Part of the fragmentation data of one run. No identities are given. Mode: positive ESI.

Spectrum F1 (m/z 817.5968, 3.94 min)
159.1186 | 2
207.1392 | 2
213.1658 | 4
247.1710 | 2
319.2469 | 3
337.2573 | 6
338.2591 | 2
355.2692 | 100
356.2722 | 25
357.2766 | 2
373.2794 | 60
374.2837 | 15
375.2871 | 3
391.2905 | 14
392.2942 | 4
799.5876 | 4
800.5856 | 2
817.5983 | 7

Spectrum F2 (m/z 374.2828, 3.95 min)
95.0871 | 2
107.0866 | 2
119.0869 | 4
131.0879 | 2
133.1044 | 4
135.1180 | 3
145.1031 | 4
147.1172 | 3
159.1203 | 7
161.1337 | 3
167.1084 | 2
171.1193 | 4
173.1346 | 3
175.1507 | 2
185.1357 | 4
199.1508 | 4
201.1647 | 2
207.1401 | 3
213.1664 | 10
221.1554 | 2
227.1834 | 3
241.1969 | 3
245.1572 | 4
247.1724 | 3
259.1759 | 3
261.1898 | 3
319.2466 | 3
337.2582 | 5
355.2684 | 100
356.2721 | 31
357.2758 | 4
374.2829 | 10

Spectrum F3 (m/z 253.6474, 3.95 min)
79.0489 | 7
82.0776 | 8
85.0316 | 8
93.0704 | 12
95.0850 | 10
127.0509 | 8
145.0985 | 21
147.1205 | 16
149.0535 | 7
158.0615 | 8
163.0705 | 10
165.0790 | 10
169.0760 | 9
189.1031 | 9
192.0707 | 8
193.1035 | 8
195.0911 | 9
197.1047 | 8
205.1059 | 8
215.0578 | 8
215.1252 | 15
224.0927 | 9
224.1288 | 100
224.2583 | 15
230.0070 | 9
232.1244 | 14
233.1050 | 12
233.1341 | 26
236.1352 | 20
242.1385 | 25
243.1389 | 9
245.1476 | 9

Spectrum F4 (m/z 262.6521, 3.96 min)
83.0869 | 9
86.9895 | 11
93.0666 | 16
109.1032 | 12
125.1017 | 20
137.0565 | 11
145.1030 | 12
153.0564 | 12
161.1333 | 10
169.0567 | 11
169.2105 | 12
183.1202 | 14
186.0887 | 9
186.1439 | 13
191.0907 | 19
193.0059 | 10
196.2429 | 12
200.9870 | 9
201.0573 | 11
206.1196 | 12
215.9908 | 10
224.1274 | 100
229.1984 | 12
231.0944 | 9
233.1370 | 50
235.0835 | 10
242.1378 | 49
245.1596 | 10
250.1364 | 11
251.1401 | 14
261.1125 | 15
261.1376 | 17

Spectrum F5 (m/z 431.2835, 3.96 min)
84.9594 | 5
91.0379 | 4
109.1033 | 10
121.0986 | 4
141.0963 | 4
162.1073 | 12
166.0906 | 4
181.1209 | 3
195.1460 | 4
200.1584 | 3
217.0971 | 4
233.1443 | 3
249.1710 | 4
251.1124 | 4
267.2138 | 4
269.1943 | 4
328.1010 | 3
335.0525 | 4
346.1349 | 3
355.2751 | 9
362.1026 | 4
368.1652 | 4
369.1697 | 4
374.2905 | 4
383.2467 | 4
397.3126 | 4
401.7454 | 4
404.0886 | 4
411.2183 | 3
411.2933 | 7
413.3132 | 7
414.2545 | 4
417.2387 | 4
421.7051 | 3
429.2514 | 7
431.2830 | 100

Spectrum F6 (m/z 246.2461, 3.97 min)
88.0766 | 3
94.0668 | 2
101.0792 | 2
102.0889 | 3
105.0026 | 3
106.0847 | 2
112.1136 | 2
125.0956 | 2
135.9664 | 2
140.9201 | 2
152.9868 | 2
164.0798 | 2
185.0453 | 2
185.0926 | 2
190.1212 | 3
191.1824 | 2
203.8292 | 4
205.0175 | 2
224.0200 | 2
224.1049 | 2
224.1255 | 12
226.1868 | 3
227.1810 | 4
228.2372 | 6
229.1538 | 2
230.1495 | 4
233.1381 | 8
241.0746 | 2
242.1358 | 3
246.2456 | 100

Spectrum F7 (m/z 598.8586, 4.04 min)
88.0534 | 10
89.0613 | 100
93.0583 | 10
102.0682 | 26
125.0829 | 17
133.0879 | 63
134.0906 | 14
144.0789 | 18
166.0944 | 33
177.1158 | 68
188.1050 | 15
189.7696 | 10
190.1035 | 11
199.1138 | 16
199.1326 | 25
210.1194 | 17
221.1406 | 25
232.1333 | 16
235.8047 | 15
236.1377 | 11
238.0990 | 12
254.1465 | 25
265.1652 | 16
273.1726 | 12
287.1791 | 16
307.1367 | 15
307.8435 | 11
331.8589 | 13
412.0750 | 11
440.0543 | 13
459.0453 | 11
507.2221 | 12
562.8151 | 10
565.5672 | 10

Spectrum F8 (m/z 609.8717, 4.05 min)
89.0599 | 59
117.0931 | 16
124.0833 | 33
131.0713 | 10
133.0891 | 100
144.0800 | 19
145.0826 | 9
155.1013 | 13
164.1060 | 10
166.0954 | 13
174.0736 | 10
177.1118 | 51
180.1037 | 52
186.1206 | 9
188.1021 | 25
190.0388 | 9
193.1117 | 9
197.1197 | 9
200.1300 | 11
207.7962 | 11
219.1200 | 16
221.1405 | 23
232.1393 | 13
238.8948 | 10
251.0867 | 10
276.1622 | 9
303.1734 | 21
319.1694 | 33
343.1829 | 8
468.2479 | 10
481.2624 | 10
484.2596 | 9
507.2956 | 9
544.9918 | 10
603.8508 | 11
607.3368 | 10

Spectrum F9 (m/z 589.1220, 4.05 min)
80.0576 | 11
87.0458 | 8
89.0619 | 17
89.1005 | 4
93.0227 | 4
102.0707 | 8
124.0822 | 8
133.0868 | 20
146.0985 | 6
155.1022 | 13
164.0747 | 7
168.1116 | 5
177.1128 | 16
199.1329 | 8
211.1257 | 6
221.1477 | 5
239.1572 | 4
256.1256 | 4
285.1288 | 4
333.1898 | 6
343.1236 | 6
343.1704 | 100
344.1270 | 7
344.1723 | 20
345.1837 | 6
346.1976 | 15
348.2133 | 5
404.2051 | 5
406.2195 | 4
462.2127 | 10
463.2177 | 5
464.2155 | 8
465.2336 | 8
466.2440 | 6
467.2442 | 8
587.2824 | 7

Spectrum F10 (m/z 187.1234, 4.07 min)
84.9620 | 15
98.9873 | 9
104.9520 | 6
128.9385 | 7
141.0931 | 6
146.1318 | 12
153.0314 | 8
159.0151 | 8
165.0415 | 9
166.0143 | 6
174.0782 | 7
181.0125 | 9
181.9507 | 9
182.9536 | 5
187.1249 | 100

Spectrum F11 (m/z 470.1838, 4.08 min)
120.0840 | 10
159.1283 | 12
163.0290 | 8
175.1246 | 14
183.1300 | 19
211.1736 | 8
213.1031 | 11
229.1365 | 25
230.9332 | 8
249.7624 | 10
269.1923 | 13
270.1361 | 10
273.1277 | 15
274.1279 | 9
283.2206 | 9
288.1494 | 100
289.1572 | 39
299.1514 | 15
316.8864 | 9
327.1694 | 10
344.1826 | 10
353.1477 | 8
371.2081 | 9
373.1800 | 8
379.3100 | 23
391.1500 | 16
397.3168 | 10
398.3217 | 19
415.3288 | 9
423.1515 | 9
428.1633 | 8
432.3444 | 8
453.1897 | 9
468.3089 | 19
468.3755 | 9
470.1795 | 33

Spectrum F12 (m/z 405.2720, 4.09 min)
121.0678 | 3
125.0901 | 3
144.0675 | 3
161.1363 | 10
180.1060 | 6
187.0780 | 4
187.1581 | 3
209.1314 | 7
210.1376 | 9
221.1437 | 3
235.1478 | 5
241.1594 | 4
243.1447 | 3
243.1721 | 3
251.1803 | 4
253.1639 | 5
255.2006 | 3
259.2004 | 3
260.1649 | 4
263.2007 | 3
266.0408 | 3
268.1889 | 10
269.1848 | 3
333.2308 | 7
334.2274 | 3
347.1494 | 4
369.2464 | 29
370.2529 | 5
371.0319 | 3
378.2544 | 3
387.2585 | 5
388.2677 | 6
389.2728 | 4
403.2928 | 8
403.3265 | 6
405.2726 | 100

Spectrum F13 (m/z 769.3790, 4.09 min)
124.0793 | 7
164.0777 | 9
180.1055 | 100
181.0526 | 7
234.1102 | 7
273.1612 | 9
302.0814 | 10
303.1738 | 55
336.1097 | 6
338.1406 | 7
343.1214 | 8
354.1242 | 30
355.1642 | 8
356.0811 | 11
356.1377 | 63
357.1411 | 28
385.1870 | 8
449.1879 | 9
461.2013 | 15
468.2017 | 7
473.1539 | 6
477.2115 | 10
479.2134 | 76
480.2091 | 24
519.2061 | 56
520.2119 | 32
538.5198 | 9
562.1219 | 6
590.2378 | 7
605.8641 | 6
618.3760 | 7
644.2996 | 37
645.2950 | 11
655.3831 | 11
767.3625 | 12
769.3839 | 37

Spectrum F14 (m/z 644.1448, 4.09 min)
80.0541 | 13
87.0454 | 27
89.0603 | 90
102.0682 | 39
113.0617 | 12
117.0914 | 18
124.0846 | 36
133.0885 | 100
146.0984 | 32
155.1015 | 14
164.1106 | 11
168.1140 | 23
175.0941 | 17
177.1157 | 82
178.1171 | 8
199.1262 | 18
206.7788 | 6
210.1219 | 14
219.1340 | 9
221.1424 | 50
236.1263 | 6
243.1581 | 16
253.1371 | 7
254.1504 | 9
256.1865 | 6
265.1698 | 21
276.1592 | 8
283.1796 | 14
295.6949 | 7
303.1697 | 6
327.2106 | 8
356.2488 | 6
532.9764 | 6
579.2866 | 6
641.3729 | 7
642.3654 | 6

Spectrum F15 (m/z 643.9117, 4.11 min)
80.0554 | 22
87.0476 | 13
89.0612 | 95
102.0700 | 24
113.0685 | 7
116.0736 | 7
124.0835 | 11
127.0421 | 7
127.0659 | 7
133.0881 | 100
146.0974 | 16
155.1039 | 25
159.1044 | 9
168.1118 | 11
177.1164 | 66
188.1139 | 7
190.1276 | 8
198.1289 | 6
199.1325 | 23
206.8061 | 8
210.1217 | 15
212.1401 | 8
221.1431 | 24
232.1381 | 9
239.1594 | 9
257.1340 | 7
265.1773 | 22
303.1770 | 11
350.9910 | 7
368.1144 | 7
417.2725 | 9
467.1650 | 7
527.2708 | 7
543.6545 | 8
589.2985 | 7
636.6554 | 7

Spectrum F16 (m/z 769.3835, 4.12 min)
124.0764 | 10
164.0761 | 7
180.1060 | 56
181.1072 | 11
303.1290 | 4
303.1775 | 42
304.1799 | 12
324.1168 | 5
338.1303 | 19
342.1274 | 15
343.1726 | 4
345.1856 | 7
354.1053 | 4
354.1373 | 6
355.1634 | 4
355.2663 | 6
356.1397 | 75
357.1426 | 8
385.1878 | 11
428.1288 | 4
442.1457 | 4
443.1909 | 5
454.2951 | 4
467.2078 | 12
468.2172 | 6
479.1505 | 6
479.2134 | 81
480.1514 | 4
480.2139 | 19
481.2077 | 4
519.2072 | 26
520.2208 | 15
644.2984 | 22
645.2922 | 14
767.3802 | 7
769.3907 | 100

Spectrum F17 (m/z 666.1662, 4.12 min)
80.0568 | 26
89.0007 | 5
89.0613 | 77
102.0683 | 18
113.0602 | 6
117.0911 | 7
124.0830 | 31
131.0729 | 10
133.0888 | 100
134.0909 | 7
146.0969 | 24
155.1010 | 19
164.1086 | 7
177.0608 | 6
177.1151 | 77
180.1070 | 8
188.1178 | 6
190.1217 | 14
199.1280 | 22
208.1321 | 6
212.1378 | 5
220.1365 | 6
221.1452 | 18
232.1349 | 20
233.7974 | 8
240.1668 | 5
243.1540 | 11
254.1455 | 8
265.1737 | 16
287.1791 | 7
309.1993 | 6
310.1754 | 6
317.7005 | 5
345.8821 | 5
371.2391 | 9
447.0058 | 6

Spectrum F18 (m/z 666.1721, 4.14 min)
80.0565 | 38
87.0461 | 15
89.0610 | 48
102.0703 | 34
111.0742 | 16
124.0840 | 32
133.0536 | 12
133.0869 | 100
134.0928 | 20
146.0677 | 12
155.1030 | 58
162.0966 | 13
166.0895 | 12
168.1187 | 18
177.1141 | 40
180.1050 | 13
199.1314 | 39
221.1426 | 70
228.0909 | 15
233.0798 | 15
234.1508 | 13
243.1577 | 18
245.1532 | 17
265.1758 | 19
295.6948 | 12
309.1955 | 28
329.9263 | 14
347.1263 | 12
355.2821 | 14
385.7124 | 12
485.3053 | 12
514.2833 | 12
573.4557 | 12
582.4680 | 16
613.3253 | 13
664.6642 | 13

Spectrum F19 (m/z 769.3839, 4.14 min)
119.0902 | 7
124.0777 | 21
144.8314 | 10
173.0660 | 10
180.1037 | 76
181.1131 | 12
186.0435 | 7
228.2186 | 8
303.0944 | 8
303.1441 | 11
303.1789 | 100
339.0808 | 10
345.2005 | 13
355.1312 | 10
356.1396 | 100
357.1498 | 27
385.1847 | 10
443.2303 | 8
467.2149 | 26
479.1149 | 8
479.2125 | 77
480.2161 | 18
519.2069 | 49
519.3721 | 8
520.2126 | 40
521.2178 | 13
524.3026 | 9
571.9253 | 9
573.2184 | 8
644.2950 | 48
645.2900 | 17
646.3060 | 13
687.8829 | 8
715.4015 | 8
767.4479 | 13
769.3859 | 70

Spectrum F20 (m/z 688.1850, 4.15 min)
80.0550 | 6
87.0460 | 17
89.0603 | 63
102.0706 | 16
117.0932 | 9
124.0821 | 28
132.0762 | 9
133.0876 | 100
133.1409 | 6
144.0802 | 8
146.0949 | 22
155.1005 | 13
159.1199 | 7
166.0910 | 13
168.1158 | 7
168.8144 | 6
177.1153 | 54
188.1047 | 6
199.1284 | 27
212.1364 | 12
221.1423 | 31
239.1535 | 6
254.1420 | 8
265.1718 | 8
265.1986 | 8
292.8209 | 7
303.1706 | 9
309.1935 | 8
323.8564 | 9
331.2004 | 10
339.3905 | 7
441.2809 | 7
529.3433 | 9
603.4720 | 6
652.2844 | 7
686.1396 | 7

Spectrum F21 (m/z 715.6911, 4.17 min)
80.0555 | 25
87.0439 | 18
89.0620 | 100
90.0638 | 10
102.0677 | 10
117.0956 | 18
124.0807 | 22
130.1398 | 11
133.0874 | 92
144.0826 | 13
146.0981 | 30
155.0991 | 11
166.0935 | 27
168.1097 | 15
175.0943 | 10
177.1149 | 54
190.1254 | 9
199.1283 | 34
210.1189 | 21
221.1433 | 21
232.1359 | 24
233.0777 | 10
243.1314 | 12
247.7944 | 11
251.0862 | 9
265.1684 | 17
280.1485 | 9
309.1750 | 14
314.6802 | 10
336.6885 | 8
349.1887 | 10
447.2508 | 10
528.6215 | 9
555.1733 | 11
585.8108 | 10
712.9456 | 9

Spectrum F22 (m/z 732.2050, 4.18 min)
80.0566 | 12
87.0448 | 21
89.0611 | 83
90.0666 | 5
102.0696 | 25
117.0915 | 18
124.0823 | 39
133.0879 | 100
134.0907 | 7
144.0788 | 7
146.0958 | 8
155.1004 | 12
166.0959 | 8
168.1113 | 10
175.0967 | 14
177.1148 | 87
178.1180 | 7
188.1095 | 5
190.1259 | 9
199.1286 | 38
210.1208 | 5
212.1221 | 6
219.1260 | 6
221.1424 | 36
223.1446 | 6
243.1571 | 17
254.1490 | 14
265.1715 | 22
283.1788 | 6
298.1754 | 8
309.1944 | 6
353.2210 | 5
397.2596 | 6
479.2620 | 8
730.4089 | 6
730.6934 | 7

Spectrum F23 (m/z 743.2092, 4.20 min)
80.0552 | 16
87.0458 | 39
89.0603 | 81
90.0669 | 8
102.0680 | 16
117.0914 | 17
124.0842 | 25
131.0719 | 11
133.0872 | 100
144.0781 | 20
146.0939 | 25
155.1019 | 26
166.0926 | 9
168.1101 | 10
175.0940 | 11
177.1145 | 74
178.1161 | 9
188.1070 | 11
190.1178 | 14
193.1136 | 6
199.1275 | 24
210.1150 | 12
212.1348 | 7
221.1373 | 42
222.1478 | 6
243.1517 | 12
265.1699 | 15
287.1823 | 7
292.8324 | 6
309.1972 | 23
353.2259 | 12
397.2579 | 8
644.3571 | 6
740.7209 | 6
741.4489 | 6
741.6958 | 9

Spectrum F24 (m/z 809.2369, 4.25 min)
80.0525 | 13
87.0421 | 18
89.0582 | 58
102.0661 | 23
113.0549 | 5
117.0898 | 13
124.0791 | 28
131.0678 | 7
133.0841 | 100
146.0932 | 15
155.0992 | 28
159.1007 | 6
161.1177 | 8
166.0896 | 9
168.1056 | 16
177.1105 | 66
178.1135 | 6
190.1189 | 10
199.1222 | 28
212.1309 | 5
221.1100 | 8
221.1369 | 43
239.1487 | 5
243.1490 | 16
265.1594 | 25
283.1700 | 6
287.1770 | 9
296.1808 | 5
309.1942 | 7
327.2019 | 6
353.2437 | 10
389.2645 | 6
397.2412 | 6
441.2640 | 6
705.4169 | 5
807.7267 | 5

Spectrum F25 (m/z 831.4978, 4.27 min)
80.0536 | 8
87.0420 | 17
89.0583 | 77
102.0664 | 9
113.0583 | 7
117.0896 | 17
124.0797 | 18
131.0679 | 9
133.0839 | 100
146.0925 | 28
155.0972 | 16
161.1142 | 5
164.1016 | 7
168.1044 | 20
175.0943 | 7
177.1109 | 70
178.1118 | 5
188.1012 | 8
190.1195 | 7
199.1235 | 22
210.1110 | 5
212.1295 | 5
219.1183 | 10
221.1367 | 49
222.1349 | 6
243.1495 | 24
263.1431 | 7
265.1622 | 30
287.1771 | 10
309.1891 | 18
353.2118 | 7
397.2396 | 5
441.2589 | 5
828.9878 | 6
829.7444 | 7
829.9689 | 11

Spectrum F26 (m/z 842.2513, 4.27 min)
80.0553 | 10
87.0426 | 14
89.0583 | 74
102.0665 | 20
117.0900 | 14
124.0785 | 22
131.0693 | 9
133.0848 | 100
134.0868 | 7
144.0767 | 10
146.0924 | 8
155.0986 | 9
168.1057 | 10
175.0911 | 13
177.1091 | 67
178.1147 | 6
190.1213 | 11
199.1237 | 21
203.1265 | 4
212.1324 | 7
221.1375 | 25
243.1517 | 20
251.0768 | 5
265.1615 | 14
266.1655 | 8
287.1738 | 6
307.1633 | 4
331.2013 | 5
353.2114 | 6
371.2269 | 6
397.2458 | 5
441.2669 | 5
606.3621 | 4
835.4830 | 5
839.7598 | 4
840.7394 | 10

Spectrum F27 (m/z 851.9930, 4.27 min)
80.0539 | 12
87.0427 | 29
89.0588 | 64
102.0656 | 14
117.0878 | 16
124.0773 | 17
131.0705 | 6
133.0842 | 100
144.0774 | 8
146.0925 | 22
155.0984 | 17
161.1143 | 7
168.1063 | 10
175.0938 | 14
177.1095 | 52
178.1139 | 6
188.0993 | 8
190.1196 | 5
199.1244 | 32
210.1131 | 7
212.1317 | 7
221.1353 | 38
232.1274 | 6
234.1426 | 13
239.1489 | 8
243.1472 | 16
254.1405 | 7
265.1624 | 19
279.8391 | 7
283.1735 | 11
287.1736 | 12
309.1908 | 8
327.2065 | 8
353.2170 | 6
847.9830 | 6
851.9870 | 12

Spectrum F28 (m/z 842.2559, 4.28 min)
87.0425 | 24
89.0587 | 100
102.0657 | 17
111.0753 | 7
113.0581 | 6
117.0886 | 20
124.0807 | 15
131.0674 | 6
133.0837 | 71
137.0627 | 8
142.0901 | 5
144.0774 | 5
146.0936 | 11
155.0961 | 16
168.1080 | 11
175.0949 | 11
177.1091 | 64
178.1129 | 6
190.1176 | 13
199.1205 | 17
210.1161 | 7
212.1326 | 12
213.1310 | 6
221.1107 | 6
221.1380 | 36
222.1383 | 9
230.1433 | 6
234.1442 | 9
239.1447 | 9
243.1500 | 19
265.1653 | 28
283.1708 | 8
285.8409 | 8
309.1856 | 16
353.2218 | 8
655.5480 | 6

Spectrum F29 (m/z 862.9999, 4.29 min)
80.0531 | 13
87.0429 | 18
89.0578 | 52
102.0671 | 11
111.0721 | 7
113.0603 | 9
117.0899 | 5
124.0821 | 11
133.0840 | 100
134.0888 | 9
144.0778 | 5
146.0930 | 14
155.0976 | 27
157.0848 | 7
166.0898 | 8
168.1059 | 9
175.0945 | 11
177.1102 | 52
178.1136 | 5
188.1037 | 5
199.1224 | 27
212.1311 | 9
221.1362 | 26
232.1260 | 6
233.0719 | 5
234.1426 | 7
243.1486 | 19
254.1430 | 5
265.1623 | 22
276.1518 | 7
287.1715 | 11
309.1865 | 13
331.2023 | 6
390.2338 | 5
397.2393 | 7
863.0063 | 8

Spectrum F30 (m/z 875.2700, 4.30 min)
80.0543 | 9
87.0429 | 29
89.0583 | 74
102.0659 | 13
113.0596 | 10
117.0881 | 19
124.0783 | 8
131.0683 | 13
133.0835 | 100
146.0909 | 20
155.0956 | 19
157.0793 | 8
161.1149 | 11
168.1048 | 15
175.0942 | 21
177.1099 | 81
178.1107 | 8
188.1014 | 8
190.1158 | 17
199.1216 | 33
212.1301 | 12
221.1359 | 41
232.1254 | 6
243.1490 | 26
259.1612 | 5
265.1639 | 16
285.8420 | 6
287.1723 | 10
309.1890 | 15
331.1967 | 7
337.2068 | 6
441.2617 | 6
661.4061 | 6
869.0065 | 7
872.5079 | 5
873.7472 | 8

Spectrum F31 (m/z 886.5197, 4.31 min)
80.0540 | 9
87.0420 | 14
89.0579 | 75
102.0651 | 10
117.0868 | 12
124.0760 | 11
131.0677 | 10
133.0831 | 100
134.0845 | 4
146.0910 | 8
155.0939 | 14
159.0964 | 6
161.1195 | 5
168.1038 | 14
175.0924 | 7
177.1077 | 58
178.1107 | 8
190.1113 | 4
199.1222 | 29
212.1303 | 8
219.1162 | 11
221.1327 | 32
234.1370 | 5
243.1479 | 29
265.1591 | 20
267.1713 | 5
287.1727 | 9
309.1822 | 12
309.6885 | 5
353.2076 | 9
397.2349 | 8
529.3127 | 4
573.3354 | 7
883.7800 | 5
884.7672 | 7
884.9960 | 15

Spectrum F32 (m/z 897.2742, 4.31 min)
80.0526 | 12
87.0416 | 24
89.0573 | 100
90.0602 | 9
102.0678 | 9
111.0697 | 10
113.0581 | 12
117.0864 | 7
124.0790 | 31
131.0673 | 9
133.0818 | 90
133.1550 | 7
146.0912 | 11
155.0963 | 15
166.0879 | 8
175.0953 | 11
177.1082 | 63
178.1134 | 9
190.1176 | 18
199.1226 | 22
203.1218 | 9
212.1325 | 8
219.1169 | 16
221.1353 | 21
243.1527 | 15
254.1452 | 7
265.1627 | 22
277.0949 | 7
283.1670 | 8
287.1814 | 15
309.1852 | 11
331.2000 | 10
507.2345 | 7
894.4943 | 7
894.7742 | 14
897.2631 | 25

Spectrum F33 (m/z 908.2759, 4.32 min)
80.0523 | 25
87.0424 | 33
89.0575 | 100
102.0628 | 18
111.0675 | 10
113.0584 | 13
117.0881 | 29
124.0806 | 27
131.0659 | 14
133.0827 | 100
144.0743 | 17
146.0914 | 11
155.0957 | 14
166.0875 | 8
168.0995 | 9
175.0902 | 21
177.1077 | 84
179.1252 | 9
190.1163 | 19
199.1226 | 38
212.1280 | 15
221.1331 | 63
232.1245 | 12
243.1461 | 38
254.1396 | 14
265.1573 | 29
283.1772 | 9
293.1566 | 12
309.1859 | 14
309.6835 | 9
327.1957 | 20
371.2205 | 9
485.2756 | 9
617.3673 | 8
906.7637 | 17
908.2629 | 30

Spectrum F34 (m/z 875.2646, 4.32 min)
87.0426 | 19
89.0585 | 48
102.0671 | 15
107.0684 | 10
117.0886 | 22
124.0782 | 14
131.0665 | 11
133.0837 | 100
162.1077 | 9
166.0835 | 12
168.1120 | 7
175.0955 | 14
177.1067 | 41
178.1104 | 10
190.1138 | 10
199.1165 | 19
221.1368 | 24
222.1280 | 7
234.1443 | 11
243.1413 | 11
245.1348 | 10
265.1506 | 10
283.1611 | 8
309.1877 | 11
339.1337 | 7
485.3094 | 8
538.4764 | 8
559.7813 | 7
584.1297 | 7
618.3719 | 9
667.3801 | 9
705.4152 | 7
726.4099 | 9
765.5902 | 7
872.9902 | 11
873.2605 | 10

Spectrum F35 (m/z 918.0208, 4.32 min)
87.0411 | 23
89.0577 | 89
102.0649 | 16
113.0595 | 9
117.0884 | 12
124.0794 | 22
131.0664 | 5
133.0826 | 100
134.0862 | 6
144.0745 | 9
146.0898 | 7
155.0966 | 17
161.0786 | 6
175.0986 | 6
177.1078 | 32
178.1119 | 9
179.0943 | 9
190.1154 | 15
199.1234 | 16
221.1032 | 6
221.1318 | 30
232.1200 | 6
243.1471 | 22
245.1300 | 7
265.1634 | 24
283.1674 | 14
287.1767 | 8
309.1876 | 8
331.1901 | 8
463.2654 | 5
478.5373 | 5
529.3065 | 5
618.0333 | 5
757.6198 | 5
918.0266 | 19

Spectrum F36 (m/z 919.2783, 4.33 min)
87.0411 | 7
89.0569 | 44
90.0601 | 5
107.0651 | 6
113.0553 | 5
117.0882 | 15
124.0764 | 19
131.0648 | 5
133.0814 | 100
134.0854 | 10
146.0907 | 22
155.0921 | 7
161.1155 | 7
166.0870 | 13
168.1037 | 11
175.0911 | 9
177.1063 | 55
188.0953 | 6
190.1140 | 7
199.1214 | 15
219.1149 | 8
221.1315 | 37
232.1236 | 6
243.1457 | 22
265.1591 | 19
287.1669 | 10
309.1776 | 9
353.2038 | 7
384.2273 | 5
397.2359 | 6
661.3752 | 5
705.4033 | 6
916.4868 | 5
916.7633 | 7
917.0196 | 9
917.7763 | 7

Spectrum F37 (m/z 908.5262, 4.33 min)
87.0398 | 17
89.0563 | 58
90.0602 | 8
102.0661 | 17
115.0693 | 8
124.0774 | 20
131.0682 | 8
133.0818 | 100
134.0845 | 9
155.0958 | 7
161.1115 | 8
166.0877 | 13
175.0914 | 9
177.1068 | 42
190.1133 | 8
199.0557 | 10
199.1129 | 8
221.1310 | 57
232.1197 | 8
243.1450 | 29
254.1330 | 8
265.1562 | 32
283.1753 | 11
287.1671 | 18
309.1807 | 21
331.1899 | 8
485.2770 | 8
500.9349 | 8
802.2797 | 8
815.1232 | 8
902.7025 | 8
905.5074 | 15
906.0214 | 9
906.2671 | 8
906.7429 | 8
907.0095 | 23

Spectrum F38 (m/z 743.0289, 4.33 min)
80.0524 | 15
87.0409 | 22
89.0568 | 69
90.0610 | 6
102.0646 | 23
117.0875 | 15
124.0769 | 23
131.0649 | 9
133.0815 | 100
134.0855 | 9
144.0737 | 6
146.0898 | 30
155.0946 | 21
159.0971 | 4
161.1096 | 5
166.0838 | 9
168.1013 | 17
175.0907 | 9
177.1070 | 65
188.0984 | 6
190.1156 | 11
199.1200 | 20
210.1100 | 6
221.1319 | 35
232.1228 | 6
239.1408 | 5
243.1439 | 19
254.1362 | 8
265.1565 | 21
276.1450 | 4
287.1619 | 9
309.1823 | 5
740.0032 | 10
740.2056 | 7
740.6037 | 5
740.8008 | 4

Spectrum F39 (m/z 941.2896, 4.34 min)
80.0508 | 9
87.0413 | 23
89.0553 | 55
102.0637 | 20
117.0855 | 27
124.0760 | 10
131.0670 | 11
133.0810 | 100
134.0876 | 12
146.0880 | 13
155.0937 | 16
166.0830 | 9
175.0876 | 8
177.1063 | 51
219.1126 | 11
221.1295 | 47
234.1365 | 9
243.1434 | 19
265.1558 | 34
300.1410 | 8
309.1872 | 13
327.1851 | 8
353.2046 | 13
357.2628 | 21
371.2129 | 9
397.2325 | 13
441.2578 | 10
447.2480 | 10
472.7679 | 8
485.2817 | 10
749.4161 | 8
831.2091 | 8
914.4528 | 8
938.0253 | 8
938.5311 | 18
939.0373 | 10

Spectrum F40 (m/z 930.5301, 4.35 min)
87.0406 | 21
89.0564 | 85
102.0650 | 41
117.0863 | 32
124.0771 | 27
133.0824 | 70
134.0795 | 10
155.0942 | 27
175.0903 | 28
177.1049 | 100
188.0968 | 10
199.1171 | 12
219.1124 | 17
221.1067 | 9
221.1336 | 69
247.0129 | 9
265.1564 | 44
283.1710 | 15
309.8546 | 9
340.6936 | 9
357.2592 | 11
366.2105 | 9
419.1948 | 10
543.9599 | 10
560.3423 | 10
597.6831 | 10
649.4511 | 11
649.4930 | 10
734.9146 | 10
806.3032 | 10
842.2340 | 9
917.9914 | 10
919.7477 | 15
928.0053 | 17
928.7413 | 33
929.0159 | 15

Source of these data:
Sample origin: Homo sapiens
Acquired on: impact
Extract: ethanol-water (9:1)
Time: day 18
Clinical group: healthy
Method: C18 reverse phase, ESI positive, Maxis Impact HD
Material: feces
Study: Malawi Legume Study
Accession: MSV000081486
